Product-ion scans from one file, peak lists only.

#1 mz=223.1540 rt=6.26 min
59.0493 999, 103.0754 739, 147.1016 52, 89.0597 28
